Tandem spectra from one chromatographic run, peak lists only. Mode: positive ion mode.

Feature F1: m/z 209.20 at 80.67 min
139.1631 (69), 149.0395 (999), 167.0382 (461), 191.0593 (798)

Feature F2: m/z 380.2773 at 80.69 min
135.1132 (104), 152.0986 (99), 154.1175 (54), 171.1891 (90), 193.1311 (42), 199.1128 (176), 205.0162 (65), 214.1071 (82), 222.1690 (65), 223.1720 (55), 233.1371 (35), 247.1461 (226), 253.1647 (249), 253.9258 (101), 266.2570 (100), 268.2009 (279), 288.1801 (118), 294.3551 (111), 320.2720 (124), 321.2153 (400), 322.1458 (209), 334.4052 (88), 338.3679 (433), 339.4088 (183), 348.3831 (97), 352.3799 (193), 357.3684 (94), 362.2881 (999), 363.3090 (979), 364.2660 (89)

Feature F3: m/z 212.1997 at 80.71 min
58.0695 (474), 113.0416 (36), 123.1064 (207), 124.0593 (60), 127.1464 (33), 128.1340 (85), 140.0925 (48), 141.0641 (920), 152.0262 (641), 153.1585 (343), 155.2031 (643), 166.2132 (999), 167.1914 (99), 170.1819 (215), 171.1039 (148), 178.1753 (316), 179.1350 (239), 183.2315 (174), 194.1687 (787), 195.2266 (640)

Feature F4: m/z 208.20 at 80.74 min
100.1115 (885), 182.1893 (999), 202.0274 (407), 206.1902 (398)

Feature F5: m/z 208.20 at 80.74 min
59.0287 (156), 139.0968 (496), 150.0621 (108), 166.8423 (999), 179.1101 (85)

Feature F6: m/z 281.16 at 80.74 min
109.9139 (139), 149.0228 (555), 150.0259 (999), 151.0282 (732), 180.1194 (124), 221.2359 (124)

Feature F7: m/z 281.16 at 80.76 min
149.0319 (90), 150.0014 (172), 151.1136 (200), 205.2327 (260), 206.1071 (458), 207.0465 (999), 223.0945 (34), 239.2115 (63), 263.2793 (169), 264.3244 (133)

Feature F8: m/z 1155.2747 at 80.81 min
272.2310 (207), 290.1722 (151), 365.3599 (250), 559.8937 (156), 603.1162 (82), 606.3449 (112), 622.7303 (133), 816.3497 (59), 841.8837 (324), 860.0914 (286), 953.2469 (57), 992.7484 (125), 1057.7850 (78), 1070.4423 (255), 1095.6719 (491), 1097.0031 (131), 1107.0215 (152), 1111.5979 (75), 1113.1892 (55), 1117.3455 (169), 1118.2178 (250), 1137.5939 (999), 1138.5028 (612)

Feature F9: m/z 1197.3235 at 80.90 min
370.7597 (61), 449.4238 (179), 476.5745 (70), 489.3992 (172), 558.8893 (161), 577.6185 (97), 689.8738 (147), 760.8359 (67), 784.7495 (79), 796.0510 (74), 807.2234 (265), 822.0522 (48), 874.2807 (132), 886.2006 (91), 916.1284 (200), 943.6470 (244), 984.4193 (96), 1009.9594 (235), 1024.2271 (129), 1032.3079 (82), 1061.5583 (95), 1077.1631 (241), 1137.5145 (232), 1153.4775 (64), 1155.2931 (196), 1157.3051 (64), 1167.5549 (346), 1176.3700 (178), 1178.0685 (66), 1179.5367 (999), 1180.6072 (598)

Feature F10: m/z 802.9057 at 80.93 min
184.0732 (5), 802.9078 (999)

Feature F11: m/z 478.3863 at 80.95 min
102.1273 (222), 103.1304 (52), 167.8862 (34), 167.9931 (228), 174.9395 (40), 245.8904 (39), 250.8953 (32), 259.3242 (31), 263.9014 (143), 304.9041 (260), 322.9139 (255), 360.8379 (524), 371.9003 (36), 391.1396 (36), 418.8576 (47), 419.8509 (999), 426.7708 (34), 453.2169 (33), 461.9129 (37)

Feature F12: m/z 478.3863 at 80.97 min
111.0336 (60), 165.1200 (32), 166.1938 (40), 176.2028 (39), 187.2366 (37), 233.0562 (30), 236.1802 (49), 275.3266 (35), 293.3244 (51), 327.3591 (33), 364.3717 (45), 369.3815 (43), 379.7028 (33), 391.3209 (35), 393.3885 (79), 405.3219 (76), 415.4716 (53), 417.1302 (32), 419.0330 (200), 420.0959 (208), 421.1309 (90), 422.3716 (58), 425.1896 (139), 433.4488 (143), 436.1097 (59), 436.9562 (94), 438.3640 (63), 442.2048 (122), 443.4809 (97), 447.2557 (164), 448.4053 (64), 460.3816 (999), 461.2534 (530), 462.3438 (140), 469.5351 (61)

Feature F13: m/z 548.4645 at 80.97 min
99.0266 (212), 99.1287 (170), 128.8595 (176), 375.7711 (224), 436.1561 (204), 470.7203 (205), 490.3330 (999)

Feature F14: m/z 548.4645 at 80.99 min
125.0749 (52), 179.0444 (174), 181.0669 (58), 192.9896 (70), 200.0639 (65), 210.1396 (77), 237.0520 (67), 268.1483 (71), 270.2268 (245), 301.2038 (54), 313.2726 (111), 345.3623 (176), 349.3286 (57), 381.1693 (71), 396.2502 (121), 407.0114 (52), 409.1182 (166), 417.4028 (86), 430.7526 (57), 439.5237 (80), 454.3265 (51), 475.4322 (122), 477.7119 (84), 488.3691 (145), 489.7961 (204), 490.4505 (763), 491.2405 (196), 493.3478 (50), 502.3842 (91), 506.8938 (99), 513.3634 (62), 530.5972 (999), 531.4474 (687), 532.1677 (169), 538.8864 (122), 539.9489 (177)

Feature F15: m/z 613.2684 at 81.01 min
239.2488 (340), 339.9902 (198), 356.2620 (125), 357.1278 (50), 553.4573 (99), 554.6787 (65), 557.3095 (54), 594.6886 (102), 596.2275 (999), 601.1188 (35), 604.4318 (34)

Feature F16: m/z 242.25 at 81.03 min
102.1386 (54), 143.1717 (628), 168.1908 (36), 181.0798 (58), 182.0205 (805), 183.1948 (427), 184.1444 (999), 184.7827 (131), 198.1729 (48), 200.1004 (146), 214.2000 (34), 224.2298 (167), 225.2413 (259)

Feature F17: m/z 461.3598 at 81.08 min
85.0979 (481), 99.0894 (468), 141.1306 (901), 149.0374 (113), 155.1536 (652), 167.0366 (40), 289.0880 (999), 303.2236 (972), 307.2603 (459), 321.2182 (341), 403.3181 (48), 443.4705 (93)

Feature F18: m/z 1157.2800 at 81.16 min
289.3326 (174), 312.3405 (84), 375.1123 (109), 462.2756 (125), 498.2288 (291), 588.7573 (277), 621.3701 (430), 730.8052 (406), 812.9600 (211), 901.2045 (103), 969.0641 (188), 1024.8917 (182), 1098.0482 (179), 1105.1082 (126), 1112.7297 (147), 1117.3917 (144), 1121.2318 (111), 1139.1421 (304), 1140.4850 (999)

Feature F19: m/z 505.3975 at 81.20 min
137.0910 (116), 155.1663 (346), 174.0938 (193), 179.2062 (110), 191.1354 (187), 207.2041 (196), 250.1173 (102), 253.2733 (162), 259.3174 (231), 262.2674 (107), 267.2671 (355), 279.2923 (148), 282.3231 (110), 283.1193 (108), 311.1610 (166), 321.3534 (104), 331.1975 (227), 347.3510 (156), 376.3010 (110), 377.4129 (212), 391.9518 (511), 401.1315 (130), 403.4350 (415), 429.2870 (214), 433.4757 (137), 441.7814 (171), 445.4013 (133), 447.1935 (596), 449.2984 (181), 459.4005 (241), 463.1502 (263), 464.0489 (149), 478.6842 (118), 488.4865 (999), 489.3411 (173), 496.7847 (754)

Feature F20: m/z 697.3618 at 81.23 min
235.2593 (38), 305.3451 (163), 323.3166 (999), 340.1225 (240), 552.7941 (41), 566.8950 (42), 580.7990 (161), 678.9615 (173), 680.4162 (951), 689.4973 (44)

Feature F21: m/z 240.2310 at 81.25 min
57.9809 (76), 121.9755 (59), 136.1137 (232), 141.1763 (194), 149.9633 (42), 151.1526 (100), 152.1020 (84), 153.0885 (72), 158.1977 (33), 164.1941 (92), 165.2151 (57), 180.1387 (345), 181.0639 (954), 182.1172 (999), 187.1988 (90), 194.1771 (817), 194.9655 (139), 196.1383 (42), 197.0853 (40), 204.2193 (107), 206.2439 (56), 207.1342 (146), 212.0001 (30), 222.2617 (655), 224.1959 (31)

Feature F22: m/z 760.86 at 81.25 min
184.0728 (302), 760.8595 (999)

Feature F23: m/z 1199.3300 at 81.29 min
322.3855 (74), 354.3758 (304), 379.4195 (212), 436.6856 (113), 487.5212 (308), 505.8996 (129), 547.0156 (261), 570.7239 (124), 648.5244 (239), 665.7761 (252), 673.6777 (289), 743.6699 (82), 835.7682 (146), 854.5420 (304), 905.9784 (320), 1017.2132 (164), 1027.1302 (415), 1027.8005 (135), 1039.9855 (142), 1070.9749 (381), 1078.4792 (187), 1128.4620 (130), 1141.8992 (144), 1144.6523 (288), 1149.3997 (227), 1151.4811 (359), 1152.0826 (275), 1155.4720 (203), 1160.6195 (999), 1161.8207 (400), 1164.7334 (71), 1181.4995 (473), 1182.3799 (915)

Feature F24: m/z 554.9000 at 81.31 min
301.2683 (34), 313.3872 (32), 481.4377 (47), 495.4961 (39), 536.7172 (284), 537.8120 (999), 538.5397 (38)

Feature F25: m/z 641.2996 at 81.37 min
340.0247 (191), 622.4453 (37), 624.1387 (999)

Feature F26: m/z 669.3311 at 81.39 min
277.2797 (70), 295.3235 (591), 339.9662 (208), 552.7473 (215), 650.6046 (60), 652.1340 (999)

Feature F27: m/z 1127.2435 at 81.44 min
354.9588 (106), 397.6512 (43), 398.4834 (104), 428.9276 (57), 440.5157 (83), 665.5049 (61), 682.4729 (39), 691.4807 (62), 704.2122 (101), 715.5684 (90), 790.0717 (143), 813.4695 (81), 840.4925 (81), 867.7921 (53), 914.0199 (33), 917.0508 (51), 927.8231 (36), 937.1434 (95), 952.7958 (85), 953.9539 (32), 1028.9813 (60), 1066.9542 (35), 1069.6165 (55), 1085.9047 (32), 1090.2225 (73), 1091.0714 (35), 1093.1191 (144), 1095.7640 (144), 1096.5551 (52), 1110.2412 (999), 1111.2866 (955)

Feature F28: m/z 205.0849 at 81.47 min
91.7369 (844), 92.1876 (695), 94.1965 (899), 97.8080 (999), 112.2255 (986), 161.7076 (782), 182.0670 (878), 199.2853 (921)

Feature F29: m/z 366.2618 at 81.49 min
88.1242 (226), 154.1937 (41), 170.0520 (68), 177.2057 (152), 182.9877 (64), 185.1592 (71), 228.1196 (59), 232.2790 (64), 240.1115 (61), 253.2626 (56), 267.2782 (77), 268.3327 (48), 274.3102 (33), 278.3099 (72), 279.2166 (35), 282.3511 (121), 291.3581 (56), 304.1332 (68), 307.3786 (79), 309.0825 (999), 320.1408 (216), 322.3901 (178), 323.2396 (30), 324.1827 (57), 324.9492 (48), 331.2329 (153), 336.6609 (47), 340.1761 (287), 342.8945 (37), 348.4031 (623), 349.3191 (863), 350.3316 (97), 363.3287 (54)

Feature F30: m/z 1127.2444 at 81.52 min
498.5203 (33), 606.6176 (49), 697.7725 (32), 759.1328 (32), 888.0542 (54), 913.7642 (43), 994.1474 (71), 1014.3350 (40), 1046.5087 (38), 1068.1404 (107), 1093.4460 (70), 1109.5957 (512), 1110.4281 (999)

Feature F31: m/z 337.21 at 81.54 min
81.0137 (52), 110.1339 (52), 111.1032 (118), 123.0684 (73), 125.0894 (139), 126.1034 (123), 137.1681 (171), 141.0685 (50), 151.1516 (221), 161.1109 (65), 221.1899 (92), 249.2021 (248), 277.2505 (205), 278.2386 (64), 279.2537 (376), 295.0178 (117), 305.1308 (65), 308.2421 (227), 319.2643 (999), 320.2225 (349), 321.1813 (164)

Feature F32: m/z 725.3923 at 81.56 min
340.0562 (147), 351.4062 (683), 361.3576 (41), 362.4256 (34), 364.2473 (283), 365.3865 (234), 456.4733 (35), 459.2949 (31), 577.6303 (39), 594.7013 (49), 602.5276 (48), 605.8333 (56), 608.8176 (999), 627.7928 (216), 630.6735 (33), 638.6507 (36), 664.3847 (36), 666.6612 (177), 667.5715 (63), 669.6609 (34), 682.3741 (32), 687.5750 (117), 689.2704 (48), 700.1537 (58), 706.7018 (175), 708.1757 (918), 708.8437 (41), 717.4091 (90)

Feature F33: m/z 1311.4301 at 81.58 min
951.3643 (30), 1044.9386 (42), 1258.5321 (32), 1275.6155 (63), 1276.4738 (49), 1293.4586 (99), 1294.5065 (999)

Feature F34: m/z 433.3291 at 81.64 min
85.0779 (413), 99.0871 (169), 127.0913 (755), 141.1307 (876), 148.9269 (197), 275.0663 (999), 289.0535 (819), 293.2428 (316), 307.1577 (296), 320.9263 (53), 375.2197 (35)

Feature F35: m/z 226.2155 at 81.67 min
128.0270 (70), 129.0911 (30), 132.1745 (82), 135.1187 (34), 136.1449 (122), 138.1281 (246), 166.1194 (999), 169.1763 (783), 185.1289 (230), 186.0588 (54), 192.1891 (228), 194.2433 (263), 209.2084 (427)

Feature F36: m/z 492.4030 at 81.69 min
109.1384 (88), 121.0746 (36), 153.1553 (131), 161.8308 (52), 179.0368 (49), 206.0830 (45), 236.2079 (35), 254.1860 (68), 270.2867 (142), 293.1789 (57), 308.1232 (46), 318.2513 (40), 342.3443 (38), 359.3373 (94), 366.3546 (159), 376.2440 (103), 393.4429 (47), 397.2972 (45), 404.4539 (49), 405.3348 (51), 408.7241 (68), 429.2040 (38), 431.9312 (84), 433.2403 (167), 434.3559 (700), 436.3661 (188), 442.3260 (68), 447.2296 (999), 447.9097 (63), 450.3084 (86), 456.5169 (209), 457.2730 (268), 464.5004 (65), 474.4321 (474), 475.2886 (950), 483.9522 (411)

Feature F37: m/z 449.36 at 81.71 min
85.1100 (457), 141.0982 (942), 149.0832 (82), 151.1618 (43), 165.2145 (34), 179.2068 (33), 289.2245 (426), 290.1953 (979), 291.1529 (999), 307.2294 (80), 308.2159 (235), 309.3015 (244), 371.2198 (39), 389.3317 (35), 391.1808 (35), 392.3740 (31), 413.3105 (90), 414.2230 (36), 433.1187 (48)

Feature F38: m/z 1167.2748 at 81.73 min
392.4764 (33), 554.4696 (66), 637.6743 (183), 644.6797 (121), 829.0202 (58), 831.1899 (45), 838.7795 (135), 842.9420 (143), 856.1333 (85), 862.1103 (105), 871.6599 (83), 884.2845 (67), 900.2827 (47), 941.0402 (35), 946.1120 (31), 957.2803 (132), 979.9002 (111), 982.3423 (85), 1028.4094 (54), 1036.8787 (65), 1041.3174 (116), 1049.1836 (251), 1084.0614 (41), 1111.4835 (138), 1113.3739 (63), 1123.2837 (99), 1131.3607 (145), 1133.1981 (124), 1137.6190 (53), 1139.0570 (53), 1149.4131 (999), 1150.4210 (373)

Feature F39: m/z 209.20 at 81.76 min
139.1651 (65), 149.0267 (999), 167.0019 (453), 182.1856 (101), 191.0449 (834)

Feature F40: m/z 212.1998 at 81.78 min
58.0811 (638), 114.0671 (52), 118.0854 (47), 139.1766 (66), 141.0725 (999), 142.0717 (83), 150.1852 (151), 152.1724 (699), 166.2169 (392), 171.1605 (63), 178.1841 (103), 180.1379 (152), 184.0159 (63)

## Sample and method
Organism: Homo sapiens
Instrument: LTQ Orbitrap Velos
Treatment: mock infection
Material: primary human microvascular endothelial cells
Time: 12 h
Extract: MPLEx chloroform phase (lipids)
Method: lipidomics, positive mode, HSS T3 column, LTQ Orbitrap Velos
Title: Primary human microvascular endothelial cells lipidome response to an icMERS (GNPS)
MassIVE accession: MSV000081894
